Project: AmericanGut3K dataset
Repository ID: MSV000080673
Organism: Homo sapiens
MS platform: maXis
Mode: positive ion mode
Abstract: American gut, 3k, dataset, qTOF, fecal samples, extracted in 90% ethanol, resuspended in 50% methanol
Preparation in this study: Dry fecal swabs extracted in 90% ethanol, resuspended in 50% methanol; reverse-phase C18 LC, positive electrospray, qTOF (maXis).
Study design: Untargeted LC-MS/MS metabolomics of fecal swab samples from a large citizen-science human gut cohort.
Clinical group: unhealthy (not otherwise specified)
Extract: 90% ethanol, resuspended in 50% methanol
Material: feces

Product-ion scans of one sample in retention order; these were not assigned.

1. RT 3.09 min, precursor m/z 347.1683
89.0605 : 5, 147.0396 : 3, 148.0345 : 3, 151.0339 : 3
160.0433 : 3, 162.0365 : 2, 178.1296 : 2, 178.9760 : 2
182.0652 : 5, 184.0744 : 2, 202.0510 : 3, 205.0175 : 4
205.0566 : 2, 247.8876 : 3, 253.0883 : 3, 345.1797 : 3
345.2114 : 4, 347.1663 : 100

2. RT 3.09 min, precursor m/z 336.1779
89.0598 : 100, 103.0334 : 28, 133.0851 : 26, 139.0552 : 28
144.0723 : 37, 152.0629 : 25, 155.0981 : 24, 166.0888 : 59
177.1127 : 26, 188.1024 : 28, 196.0866 : 26, 207.0527 : 41
240.1095 : 41, 251.0826 : 25, 277.0920 : 26, 315.1582 : 93
315.6656 : 36, 329.1914 : 23

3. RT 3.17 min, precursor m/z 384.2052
89.0606 : 8, 133.0858 : 6, 134.0870 : 1, 144.0767 : 4
166.0894 : 4, 175.0935 : 1, 177.1118 : 2, 188.1043 : 3
210.1172 : 2, 221.1402 : 1, 232.1307 : 2, 360.6958 : 1
373.2144 : 3, 373.7164 : 2, 381.6990 : 5, 382.1953 : 3
382.6982 : 1, 384.2055 : 100

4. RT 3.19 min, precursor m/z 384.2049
89.0596 : 12, 133.0853 : 8, 144.0775 : 5, 166.0916 : 5
177.1125 : 4, 188.1070 : 4, 210.1166 : 4, 221.1359 : 2
232.1336 : 2, 359.6849 : 1, 373.2120 : 3, 373.7123 : 2
374.2189 : 1, 375.2000 : 1, 381.6985 : 5, 382.1982 : 5
382.6915 : 1, 384.2045 : 100

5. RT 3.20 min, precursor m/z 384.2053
89.0592 : 8, 133.0868 : 7, 144.0772 : 2, 156.1091 : 2
163.0271 : 1, 166.0901 : 3, 177.1140 : 3, 188.1030 : 3
210.1161 : 2, 221.1393 : 2, 251.0816 : 1, 359.6812 : 1
373.2106 : 3, 373.7136 : 4, 381.1923 : 1, 381.6967 : 4
382.1930 : 3, 384.2047 : 100

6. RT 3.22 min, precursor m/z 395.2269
89.0595 : 100, 102.0682 : 4, 124.0816 : 9, 133.0858 : 58
134.0901 : 4, 144.0771 : 28, 155.1008 : 6, 166.0899 : 28
177.1111 : 41, 178.1134 : 5, 188.1031 : 26, 210.1177 : 14
221.1397 : 17, 265.1690 : 4, 283.1790 : 4, 375.1945 : 3
384.7345 : 4, 395.2267 : 6

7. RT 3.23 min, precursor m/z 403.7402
89.0598 : 100, 133.0857 : 85, 144.0768 : 49, 166.0899 : 40
177.1126 : 48, 188.1023 : 40, 199.1269 : 8, 207.0534 : 7
210.1153 : 31, 221.1385 : 15, 232.1284 : 21, 251.0809 : 8
254.1412 : 16, 276.1561 : 10, 277.0943 : 8, 384.2358 : 8
384.7398 : 10, 395.2276 : 60

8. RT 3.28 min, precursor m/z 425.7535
89.0598 : 100, 133.0867 : 86, 144.0777 : 34, 166.0901 : 41
177.1124 : 41, 188.1030 : 39, 199.1259 : 9, 210.1166 : 43
221.1375 : 24, 232.1316 : 27, 243.1527 : 11, 254.1453 : 17
276.1570 : 13, 406.2499 : 20, 406.7513 : 9, 417.2410 : 69
417.7424 : 23, 418.2473 : 14

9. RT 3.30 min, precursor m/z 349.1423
87.0480 : 8, 128.0540 : 36, 160.0420 : 100, 162.0331 : 12
173.1273 : 31, 174.0575 : 27, 185.9962 : 9, 190.1068 : 7
216.0696 : 7, 229.2040 : 7, 240.1165 : 7, 259.1450 : 12
305.1533 : 72, 306.1542 : 24, 308.1938 : 8, 331.1196 : 8
347.1946 : 7, 349.1401 : 29

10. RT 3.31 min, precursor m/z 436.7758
89.0595 : 86, 102.0677 : 7, 107.0722 : 6, 133.0856 : 100
144.0763 : 7, 155.0987 : 11, 166.0902 : 16, 175.0985 : 7
177.1116 : 54, 188.1011 : 15, 199.1253 : 12, 221.1378 : 36
232.1268 : 10, 243.1487 : 5, 254.1444 : 7, 265.1629 : 6
428.2653 : 5, 435.2216 : 66

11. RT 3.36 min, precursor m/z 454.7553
87.0459 : 25, 89.0592 : 100, 103.0400 : 68, 133.0844 : 55
144.0750 : 18, 155.0992 : 19, 160.0451 : 17, 166.0925 : 17
173.0791 : 18, 177.1121 : 50, 210.1187 : 18, 221.1366 : 33
243.1492 : 16, 435.1661 : 15, 435.2427 : 14, 437.2336 : 14
446.2444 : 31, 453.1752 : 14

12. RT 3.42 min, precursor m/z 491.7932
80.0554 : 8, 89.0601 : 96, 133.0850 : 100, 134.0885 : 7
144.0770 : 18, 166.0915 : 32, 177.1113 : 52, 188.1026 : 29
210.1166 : 14, 221.1399 : 18, 232.1319 : 15, 276.1531 : 16
472.2882 : 18, 472.7924 : 11, 480.7966 : 19, 483.2830 : 42
483.7775 : 23, 484.2760 : 9

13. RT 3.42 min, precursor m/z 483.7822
87.0427 : 8, 89.0595 : 98, 90.0631 : 9, 102.0688 : 9
133.0855 : 100, 134.0894 : 14, 144.0766 : 36, 155.1007 : 11
166.0908 : 28, 175.0923 : 10, 177.1131 : 61, 188.1046 : 22
199.1253 : 26, 210.1178 : 18, 221.1396 : 18, 232.1313 : 14
243.1523 : 13, 481.2615 : 9

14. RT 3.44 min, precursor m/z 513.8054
89.0605 : 100, 90.0631 : 13, 133.0852 : 73, 177.1130 : 17
188.1034 : 23, 210.1136 : 22, 221.1377 : 17, 232.1305 : 25
254.1436 : 29, 265.1596 : 9, 276.1612 : 16, 295.6912 : 9
298.1681 : 10, 461.2643 : 11, 502.8182 : 19, 505.2927 : 51
505.7905 : 30, 513.8013 : 37

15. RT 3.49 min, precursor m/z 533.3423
89.0600 : 89, 133.0869 : 98, 144.0777 : 39, 177.1122 : 66
188.1025 : 26, 210.1192 : 43, 221.1391 : 39, 232.1298 : 33
243.1544 : 44, 254.1457 : 29, 276.1555 : 22, 516.3226 : 19
524.8312 : 53, 525.3286 : 27, 527.3088 : 100, 527.8077 : 32
531.2960 : 39, 531.7861 : 22

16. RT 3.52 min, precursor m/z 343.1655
109.0996 : 6, 123.1198 : 8, 145.0965 : 8, 149.1104 : 6
158.9296 : 12, 161.0580 : 6, 185.1328 : 7, 215.9664 : 6
217.9549 : 8, 239.1781 : 6, 256.1021 : 8, 268.1672 : 7
278.1411 : 8, 279.0677 : 7, 285.0897 : 10, 299.1045 : 9
341.1682 : 11, 343.1635 : 100

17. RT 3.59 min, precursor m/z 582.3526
80.0546 : 13, 89.0590 : 72, 90.0629 : 10, 102.0686 : 13
131.0696 : 9, 133.0855 : 100, 155.0990 : 14, 177.1138 : 55
199.1275 : 29, 221.1380 : 28, 243.1520 : 17, 265.1715 : 11
276.1493 : 10, 571.8314 : 15, 579.3177 : 13, 579.8378 : 20
580.3491 : 19, 580.8519 : 14

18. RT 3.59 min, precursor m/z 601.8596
89.0598 : 83, 124.0803 : 16, 133.0857 : 85, 144.0778 : 19
166.0905 : 12, 177.1124 : 40, 188.1039 : 17, 221.1391 : 13
232.1282 : 29, 254.1383 : 13, 590.8694 : 40, 591.3694 : 29
593.3518 : 50, 593.8492 : 33, 594.3495 : 19, 599.3795 : 20
600.3055 : 16, 601.8608 : 100

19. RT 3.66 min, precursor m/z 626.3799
87.0440 : 4, 89.0591 : 14, 133.0859 : 23, 155.0979 : 3
177.1120 : 20, 199.1291 : 6, 221.1382 : 9, 243.1502 : 7
245.9384 : 4, 247.9348 : 3, 265.1649 : 5, 289.9459 : 3
478.9953 : 4, 541.0058 : 5, 622.0292 : 4, 623.0330 : 100
623.8688 : 8, 624.0345 : 33

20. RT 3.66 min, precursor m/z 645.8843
87.0439 : 24, 89.0609 : 59, 102.0672 : 19, 133.0853 : 63
144.0789 : 37, 177.1128 : 49, 210.1140 : 12, 221.1346 : 28
232.1293 : 14, 298.1667 : 12, 634.8954 : 39, 635.3972 : 38
637.3668 : 16, 637.8741 : 39, 638.8627 : 14, 643.4121 : 35
643.9111 : 38, 645.8847 : 100

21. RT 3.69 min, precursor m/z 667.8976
87.0471 : 12, 89.0582 : 77, 133.0845 : 55, 134.0890 : 10
144.0761 : 14, 155.1013 : 28, 166.0887 : 13, 177.1113 : 39
265.1734 : 12, 493.8333 : 12, 656.9073 : 27, 657.4184 : 37
659.3920 : 12, 659.8748 : 11, 665.4253 : 30, 665.8538 : 11
665.9158 : 37, 667.9005 : 100

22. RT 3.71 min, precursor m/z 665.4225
89.0602 : 65, 133.0856 : 100, 161.1235 : 31, 177.1104 : 55
221.1455 : 22, 232.1339 : 24, 298.1685 : 21, 298.6717 : 16
471.2179 : 20, 507.2556 : 19, 517.3236 : 20, 554.8618 : 17
617.9131 : 20, 656.9023 : 25, 657.3849 : 20, 659.3846 : 49
663.8506 : 19, 665.4286 : 71

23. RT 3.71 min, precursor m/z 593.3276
89.0232 : 4, 144.0764 : 5, 164.0714 : 4, 180.1087 : 5
206.1415 : 5, 211.1234 : 5, 212.1299 : 7, 271.1505 : 7
285.1619 : 24, 307.1551 : 5, 343.1663 : 100, 344.1732 : 83
345.1767 : 21, 381.9368 : 5, 468.2448 : 13, 469.2555 : 16
591.3183 : 25, 593.3300 : 90

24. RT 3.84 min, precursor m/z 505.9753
80.0550 : 14, 89.0599 : 36, 102.0685 : 23, 111.0731 : 12
133.0856 : 100, 133.8885 : 12, 134.0880 : 11, 146.0936 : 21
155.0988 : 31, 177.1107 : 39, 178.0509 : 12, 178.1124 : 16
221.1390 : 23, 228.1028 : 11, 265.1609 : 14, 276.1010 : 13
394.0829 : 11, 504.2054 : 17

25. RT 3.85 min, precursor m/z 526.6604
75.0523 : 17, 87.0393 : 15, 89.0597 : 100, 90.0646 : 20
102.0684 : 20, 113.0595 : 15, 117.0890 : 21, 124.0812 : 31
133.0844 : 66, 137.0664 : 16, 155.0993 : 20, 177.1152 : 48
219.1217 : 18, 221.1388 : 21, 243.1492 : 33, 252.1262 : 15
349.1796 : 20, 524.2947 : 18

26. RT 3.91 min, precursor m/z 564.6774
80.0555 : 18, 87.0456 : 18, 89.0609 : 70, 111.0731 : 12
124.0782 : 16, 133.0859 : 100, 134.0862 : 13, 155.0992 : 15
168.1069 : 16, 177.1131 : 96, 199.1253 : 21, 210.1142 : 13
221.1350 : 29, 243.1546 : 24, 265.1508 : 12, 327.2073 : 14
561.9630 : 16, 562.3235 : 12

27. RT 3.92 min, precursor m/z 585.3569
80.0556 : 22, 87.0451 : 26, 89.0593 : 84, 113.0581 : 13
115.0732 : 14, 124.0795 : 20, 133.0855 : 100, 146.0895 : 14
177.1133 : 28, 188.1042 : 21, 215.1277 : 45, 221.1385 : 47
259.1480 : 17, 265.1594 : 15, 309.1864 : 13, 309.9304 : 14
558.0265 : 32, 567.3400 : 22

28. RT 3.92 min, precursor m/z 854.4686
258.0445 : 5, 263.0962 : 7, 278.1143 : 10, 289.0790 : 5
316.0852 : 5, 317.0915 : 5, 332.0917 : 6, 348.1114 : 14
349.1160 : 14, 374.1606 : 10, 380.1351 : 6, 386.1630 : 8
397.2559 : 5, 399.4769 : 5, 417.1776 : 44, 418.1883 : 10
448.1968 : 100, 449.1975 : 22

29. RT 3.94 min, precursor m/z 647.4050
89.0591 : 12, 125.1010 : 3, 133.0860 : 5, 166.0837 : 3
197.1195 : 9, 215.1280 : 100, 216.1307 : 9, 259.1508 : 5
261.1532 : 3, 303.1788 : 6, 304.1759 : 4, 429.2587 : 5
567.3384 : 3, 611.3616 : 15, 629.3676 : 15, 630.3864 : 4
644.0135 : 8, 647.4035 : 16

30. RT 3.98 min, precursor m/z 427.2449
97.0670 : 1, 147.0870 : 1, 201.1290 : 1, 210.9814 : 2
215.1329 : 2, 227.1437 : 2, 240.0994 : 2, 258.1167 : 2
295.1052 : 2, 311.9149 : 2, 341.2445 : 3, 354.2561 : 2
361.4113 : 2, 390.2767 : 2, 408.2915 : 3, 410.2466 : 2
425.2558 : 4, 427.2458 : 100

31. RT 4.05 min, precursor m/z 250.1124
134.0471 : 34, 135.0436 : 10, 141.9547 : 7, 144.9788 : 7
152.0587 : 7, 153.0505 : 9, 155.0711 : 6, 165.0224 : 7
168.1364 : 7, 169.1194 : 10, 182.0485 : 46, 183.0533 : 8
184.0473 : 7, 194.0511 : 7, 208.0271 : 6, 233.9478 : 9
250.1136 : 100

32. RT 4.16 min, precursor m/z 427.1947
165.1263 : 8, 181.0861 : 7, 269.2090 : 6, 271.2205 : 6
279.1284 : 8, 283.2090 : 8, 290.1179 : 6, 367.1728 : 11
380.2843 : 7, 389.2655 : 8, 390.1411 : 7, 403.1395 : 8
421.1576 : 9, 424.2914 : 29, 425.1797 : 16, 425.2581 : 11
425.2925 : 27, 427.1902 : 100

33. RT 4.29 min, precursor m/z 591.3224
124.9330 : 10, 133.0863 : 18, 177.1135 : 14, 216.2587 : 11
299.1373 : 56, 333.1810 : 10, 341.8213 : 18, 348.2089 : 13
405.2071 : 12, 448.2303 : 12, 451.2123 : 17, 464.2146 : 26
465.2301 : 18, 466.2359 : 86, 467.2372 : 67, 581.3168 : 11
589.2956 : 42, 591.3219 : 100

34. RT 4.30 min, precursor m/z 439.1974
79.0566 : 40, 89.0570 : 56, 225.0005 : 55, 267.1191 : 47
295.1973 : 100, 309.2555 : 42, 321.2017 : 40, 345.1432 : 40
359.2270 : 50, 361.2086 : 69, 367.2195 : 44, 370.9836 : 44
375.9053 : 52, 392.2583 : 45, 399.2201 : 53, 405.1727 : 42
437.0893 : 47, 437.1732 : 65

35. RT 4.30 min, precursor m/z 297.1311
87.0462 : 6, 95.0845 : 12, 105.0713 : 6, 113.0960 : 6
135.1173 : 10, 149.1358 : 6, 170.1193 : 6, 196.1378 : 5
232.8637 : 5, 234.1109 : 8, 237.0994 : 6, 254.9700 : 7
264.1414 : 6, 264.1889 : 7, 268.1035 : 8, 278.1743 : 5
295.1571 : 6, 297.1327 : 100

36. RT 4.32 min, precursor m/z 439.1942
133.0988 : 10, 185.0942 : 9, 199.1354 : 16, 216.1022 : 10
357.1380 : 9, 359.2551 : 9, 373.3741 : 12, 380.1761 : 12
388.9893 : 9, 397.1155 : 16, 399.1523 : 10, 419.2333 : 18
420.3380 : 10, 421.3311 : 11, 423.3371 : 11, 437.1689 : 11
437.2232 : 12, 439.1963 : 100

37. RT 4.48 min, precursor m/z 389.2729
121.0996 : 11, 135.1156 : 24, 175.1520 : 13, 179.1203 : 13
181.1219 : 28, 185.1239 : 12, 187.1517 : 16, 243.1349 : 11
325.2518 : 14, 335.2375 : 25, 351.2332 : 16, 353.2451 : 100
357.2852 : 23, 371.2565 : 78, 372.2688 : 16, 379.0042 : 12
387.1496 : 21, 387.2433 : 25

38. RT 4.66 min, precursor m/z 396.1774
97.0643 : 6, 105.0701 : 4, 133.1021 : 4, 196.1266 : 3
201.1239 : 4, 216.0621 : 7, 223.0972 : 3, 242.1105 : 4
257.1508 : 9, 283.2125 : 3, 292.0945 : 4, 305.1993 : 4
324.9950 : 3, 330.0953 : 4, 330.1731 : 3, 336.1516 : 5
388.2726 : 4, 396.1758 : 100

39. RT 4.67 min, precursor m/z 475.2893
89.0587 : 9, 147.1219 : 9, 193.1347 : 9, 195.1128 : 9
217.1060 : 6, 219.1299 : 7, 318.9882 : 7, 356.2641 : 8
371.2416 : 10, 376.2374 : 7, 399.2004 : 8, 413.1474 : 7
418.2346 : 7, 429.2855 : 8, 431.1745 : 18, 472.3346 : 11
473.2607 : 7, 475.2876 : 100

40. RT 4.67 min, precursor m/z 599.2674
133.0851 : 24, 188.1050 : 17, 210.1233 : 10, 225.1702 : 13
241.1591 : 13, 242.2837 : 10, 273.0758 : 12, 289.1659 : 10
391.1356 : 11, 396.9155 : 11, 453.1760 : 11, 477.2372 : 18
481.2644 : 12, 539.2382 : 28, 541.3774 : 12, 596.2621 : 11
597.4105 : 11, 599.2609 : 100

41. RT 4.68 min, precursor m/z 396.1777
114.0651 : 5, 141.0598 : 5, 142.0257 : 6, 167.9897 : 7
193.1165 : 5, 201.1188 : 5, 216.0611 : 8, 229.1170 : 5
251.0910 : 5, 318.1180 : 5, 320.7079 : 9, 339.1005 : 6
340.7649 : 6, 353.2054 : 6, 361.2365 : 5, 362.1837 : 7
376.1540 : 7, 396.1781 : 100

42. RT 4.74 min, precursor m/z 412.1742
114.0929 : 7, 119.0870 : 5, 125.0123 : 5, 152.8878 : 6
166.9957 : 9, 211.1463 : 5, 212.0713 : 7, 227.1277 : 7
231.0848 : 7, 351.1859 : 6, 365.2439 : 5, 365.2902 : 7
378.6505 : 7, 379.2703 : 5, 387.0613 : 8, 410.3100 : 12
410.4168 : 5, 412.1770 : 100

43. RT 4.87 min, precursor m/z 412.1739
87.0444 : 5, 99.0779 : 8, 105.0745 : 6, 113.0648 : 6
130.0218 : 6, 134.1005 : 6, 187.1463 : 6, 199.0619 : 6
200.1551 : 6, 205.1010 : 9, 210.1101 : 6, 253.1321 : 7
274.9362 : 6, 307.2414 : 5, 351.2075 : 6, 357.2787 : 8
410.3074 : 11, 412.1710 : 100

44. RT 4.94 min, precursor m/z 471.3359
89.0608 : 2, 171.1377 : 100, 172.1419 : 15, 453.3056 : 16
454.3064 : 6, 469.2177 : 3, 471.3354 : 4

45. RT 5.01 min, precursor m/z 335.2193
121.1030 : 5, 123.1216 : 5, 124.0827 : 5, 129.0701 : 6
129.9971 : 7, 136.0546 : 5, 155.9763 : 6, 161.1265 : 4
163.0303 : 6, 165.1064 : 5, 171.1396 : 5, 172.1381 : 4
261.8767 : 6, 315.1547 : 5, 317.2432 : 5, 321.1292 : 6
333.2059 : 5, 335.2224 : 100

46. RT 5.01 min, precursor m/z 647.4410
89.0605 : 5, 133.0854 : 7, 171.1379 : 100, 172.1407 : 9
177.1127 : 2, 221.1333 : 2, 335.2161 : 3, 629.4106 : 11
630.4124 : 2, 631.4252 : 2, 647.4399 : 23

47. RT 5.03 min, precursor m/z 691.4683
89.0592 : 4, 133.0855 : 8, 171.1380 : 100, 172.1408 : 8
533.3936 : 2, 551.3118 : 2, 673.4269 : 8, 674.4483 : 5
675.4376 : 3, 691.4664 : 29

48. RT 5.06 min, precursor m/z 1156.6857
184.1733 : 27, 212.1671 : 38, 213.1627 : 16, 214.0838 : 30
327.1673 : 29, 413.2557 : 21, 415.2754 : 18, 425.2407 : 22
443.2537 : 21, 470.2582 : 15, 488.2716 : 30, 538.3250 : 18
556.3371 : 25, 601.3316 : 16, 601.3582 : 17, 858.5068 : 18
945.5214 : 46, 1156.6923 : 100

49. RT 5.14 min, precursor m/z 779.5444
147.1169 : 7, 213.1645 : 4, 307.2411 : 5, 325.2531 : 38
326.2568 : 10, 335.2379 : 6, 337.2534 : 18, 338.2534 : 4
353.2477 : 19, 354.2505 : 4, 355.2628 : 23, 356.2646 : 6
371.2581 : 100, 372.2614 : 27, 373.2720 : 25, 374.2761 : 5
389.2683 : 85, 390.2727 : 24

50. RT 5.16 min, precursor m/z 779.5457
147.1170 : 9, 213.1638 : 6, 307.2432 : 5, 325.2524 : 44
326.2564 : 10, 337.2529 : 34, 338.2572 : 9, 353.2480 : 18
354.2510 : 6, 355.2628 : 61, 356.2666 : 14, 371.2580 : 100
372.2610 : 23, 373.2733 : 59, 374.2752 : 12, 389.2683 : 94
390.2715 : 28, 763.5493 : 5

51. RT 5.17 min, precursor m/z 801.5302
326.2531 : 2, 337.2531 : 5, 355.2665 : 10, 356.2608 : 3
371.2624 : 4, 372.2696 : 2, 373.2767 : 5, 390.2700 : 3
408.3098 : 21, 409.3197 : 5, 411.1923 : 2, 411.2504 : 100
412.2550 : 29, 413.2671 : 37, 414.2677 : 12, 445.2062 : 3
799.4086 : 2, 801.5226 : 2

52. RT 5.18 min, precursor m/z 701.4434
185.1308 : 14, 235.1434 : 11, 241.1563 : 12, 253.1618 : 14
295.1999 : 12, 325.2489 : 20, 335.2468 : 12, 353.2467 : 80
354.2523 : 17, 371.2588 : 100, 372.2637 : 47, 374.2809 : 12
389.2704 : 56, 390.2657 : 11, 406.1611 : 11, 477.2791 : 12
578.2649 : 15, 698.3124 : 18

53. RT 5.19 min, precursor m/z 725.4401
89.0597 : 11, 151.0241 : 11, 232.1362 : 7, 335.2231 : 10
387.1505 : 12, 408.3069 : 10, 410.3284 : 10, 411.2473 : 97
412.2498 : 16, 413.2691 : 100, 414.2693 : 21, 415.2638 : 8
482.3728 : 9, 516.3282 : 8, 667.3242 : 10, 721.2674 : 10
722.4238 : 8, 723.4442 : 9

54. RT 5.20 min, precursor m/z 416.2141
107.0848 : 3, 119.0855 : 100, 120.0895 : 13, 135.0797 : 13
147.0636 : 4, 161.1333 : 3, 281.1415 : 3

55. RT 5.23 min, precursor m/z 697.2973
120.0283 : 59, 209.0948 : 64, 255.1647 : 64, 255.1888 : 85
256.1827 : 100, 325.2210 : 68, 362.2518 : 78, 384.2321 : 49
397.2104 : 88, 400.2833 : 70, 459.1894 : 76, 517.2859 : 70
555.2735 : 49, 577.2640 : 92, 578.2764 : 53, 637.2073 : 59
637.2848 : 76, 693.4102 : 51

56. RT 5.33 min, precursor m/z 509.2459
108.0515 : 9, 123.0807 : 11, 142.0780 : 11, 151.0411 : 10
169.0978 : 8, 211.1512 : 9, 266.1049 : 10, 285.7125 : 8
378.4512 : 9, 384.1689 : 9, 389.1990 : 17, 406.7181 : 10
449.2242 : 19, 464.1691 : 11, 489.1659 : 8, 489.3541 : 10
493.1465 : 10, 509.2411 : 100

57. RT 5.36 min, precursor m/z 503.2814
111.1215 : 12, 125.0956 : 8, 145.0999 : 18, 149.1390 : 9
157.1049 : 10, 159.1183 : 20, 161.0959 : 11, 247.1665 : 19
291.2380 : 11, 297.1417 : 9, 349.2963 : 10, 367.2136 : 14
427.2312 : 14, 466.3904 : 9, 494.7061 : 8, 501.3059 : 23
501.3476 : 9, 503.2829 : 100

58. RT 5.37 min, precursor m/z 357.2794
84.0806 : 8, 91.0532 : 8, 117.0656 : 9, 119.0843 : 19
133.1105 : 12, 157.1034 : 10, 159.1203 : 14, 161.1313 : 12
175.1485 : 9, 214.9346 : 8, 221.1600 : 9, 225.1921 : 9
260.2197 : 9, 275.2011 : 12, 284.0081 : 9, 293.0004 : 9
315.1852 : 9, 357.2782 : 100

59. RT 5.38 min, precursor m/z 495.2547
87.0428 : 8, 120.0825 : 16, 133.1021 : 10, 139.1184 : 8
175.1466 : 39, 247.1455 : 9, 292.1954 : 9, 315.1952 : 14
369.1365 : 10, 375.2126 : 13, 415.2384 : 11, 419.1743 : 8
435.2389 : 20, 437.1883 : 8, 437.2139 : 17, 465.2937 : 8
493.2393 : 13, 495.2559 : 100

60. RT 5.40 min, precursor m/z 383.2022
87.0400 : 4, 107.9474 : 4, 123.0841 : 7, 125.0958 : 8
131.0683 : 6, 185.1150 : 16, 193.1233 : 5, 207.0967 : 4
245.1348 : 8, 264.1618 : 5, 267.0777 : 5, 276.2079 : 4
323.1784 : 6, 337.2179 : 6, 364.3149 : 4, 365.0248 : 6
381.1960 : 6, 383.2042 : 100

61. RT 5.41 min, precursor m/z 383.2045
89.0630 : 6, 96.0899 : 4, 125.0976 : 5, 185.1159 : 8
229.1945 : 4, 231.1639 : 4, 235.0718 : 4, 246.2323 : 6
309.2186 : 6, 321.2227 : 4, 323.1825 : 4, 324.1826 : 10
337.2577 : 4, 339.3006 : 4, 381.2447 : 4, 383.2045 : 100

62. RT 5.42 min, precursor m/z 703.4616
120.0960 : 12, 121.0996 : 18, 182.1072 : 12, 184.0716 : 12
225.1623 : 20, 309.2704 : 12, 337.2490 : 31, 346.2111 : 13
355.2643 : 94, 356.2671 : 17, 357.1478 : 26, 357.2762 : 12
371.1655 : 12, 372.1606 : 11, 373.2705 : 100, 374.2732 : 15
423.1711 : 11, 700.4045 : 11

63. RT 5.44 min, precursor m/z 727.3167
145.1035 : 7, 177.1119 : 7, 183.1163 : 7, 210.1422 : 8
225.1758 : 11, 283.2032 : 10, 285.1849 : 12, 413.2755 : 14
471.2796 : 7, 547.2533 : 7, 605.2995 : 17, 607.2820 : 18
665.3088 : 11, 667.2886 : 30, 668.3076 : 7, 724.3981 : 7
725.3400 : 87, 727.3207 : 100

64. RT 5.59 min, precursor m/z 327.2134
81.0706 : 11, 95.0858 : 6, 135.1149 : 9, 147.0670 : 9
149.1339 : 9, 179.0832 : 7, 191.1059 : 7, 193.1243 : 11
205.1192 : 8, 233.1127 : 8, 237.1133 : 11, 242.0080 : 10
269.1323 : 11, 271.1537 : 7, 286.0111 : 8, 325.1055 : 7
325.2040 : 9, 327.2160 : 100

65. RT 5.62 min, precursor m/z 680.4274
441.2177 : 2, 501.2419 : 2, 507.2809 : 6, 621.2845 : 4
622.2819 : 2, 680.4272 : 100

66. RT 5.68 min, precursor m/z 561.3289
119.0874 : 9, 121.0803 : 8, 133.0981 : 8, 145.1023 : 16
214.0573 : 7, 233.1618 : 8, 241.1971 : 8, 285.0877 : 7
345.0724 : 8, 354.2419 : 9, 387.7089 : 10, 487.0187 : 11
516.3273 : 10, 538.6462 : 7, 540.8613 : 8, 559.3665 : 8
559.4042 : 11, 561.3288 : 100

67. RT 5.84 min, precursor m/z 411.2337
133.1108 : 9, 147.0805 : 10, 149.0956 : 16, 153.1250 : 8
175.1107 : 13, 189.1276 : 27, 224.0457 : 8, 235.1200 : 9
253.1283 : 14, 279.1117 : 13, 293.2078 : 9, 312.2432 : 9
351.2072 : 21, 371.1603 : 16, 393.2891 : 8, 409.1373 : 9
409.2103 : 16, 411.2342 : 100

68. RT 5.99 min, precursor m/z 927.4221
177.0142 : 7, 199.9961 : 7, 370.1729 : 8, 458.6985 : 8
505.2851 : 8, 625.3261 : 7, 627.3363 : 8, 687.3271 : 11
745.3754 : 19, 805.3922 : 12, 865.4214 : 14, 866.4161 : 8
867.3953 : 17, 868.4305 : 8, 923.4422 : 8, 924.4003 : 8
925.4428 : 69, 927.4239 : 100

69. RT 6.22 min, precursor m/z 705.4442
89.0594 : 16, 121.0653 : 3, 133.0855 : 16, 177.1122 : 7
221.1374 : 4, 227.2005 : 100, 228.2043 : 19, 229.2064 : 2
247.2053 : 3, 265.1650 : 2, 291.2316 : 4, 507.2794 : 2
685.4720 : 6, 686.4797 : 3, 702.5005 : 38, 702.9480 : 15
703.4471 : 14, 703.5020 : 20

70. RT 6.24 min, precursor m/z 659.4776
89.0600 : 8, 121.0633 : 2, 133.0857 : 11, 177.1113 : 7
221.1397 : 2, 227.2006 : 100, 228.2039 : 17, 265.1646 : 3
641.4477 : 10, 642.4531 : 4, 656.4385 : 2, 659.4771 : 17

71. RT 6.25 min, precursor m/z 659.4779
89.0600 : 7, 133.0856 : 9, 177.1121 : 5, 221.1385 : 3
227.2005 : 100, 228.2048 : 16, 229.2082 : 2, 641.4476 : 15
642.4523 : 5, 656.4412 : 3, 659.4761 : 25

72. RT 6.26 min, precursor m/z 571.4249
89.0597 : 5, 133.0854 : 5, 177.1123 : 3, 227.2007 : 100
228.2040 : 14, 553.3950 : 15, 554.3980 : 5, 571.4247 : 9

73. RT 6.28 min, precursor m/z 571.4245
89.0597 : 5, 133.0857 : 6, 177.1131 : 3, 227.2007 : 100
228.2037 : 14, 553.3950 : 14, 554.3979 : 4, 571.4240 : 8

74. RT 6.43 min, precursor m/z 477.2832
121.0630 : 1, 144.0752 : 2, 147.1147 : 2, 165.0896 : 13
209.1768 : 1, 223.1733 : 1, 227.2020 : 1, 251.0463 : 4
252.0531 : 1, 297.2450 : 1, 300.1313 : 1, 307.1073 : 3
363.1695 : 6, 419.2351 : 4, 419.2662 : 4, 420.2341 : 1
475.2962 : 2, 477.2811 : 100
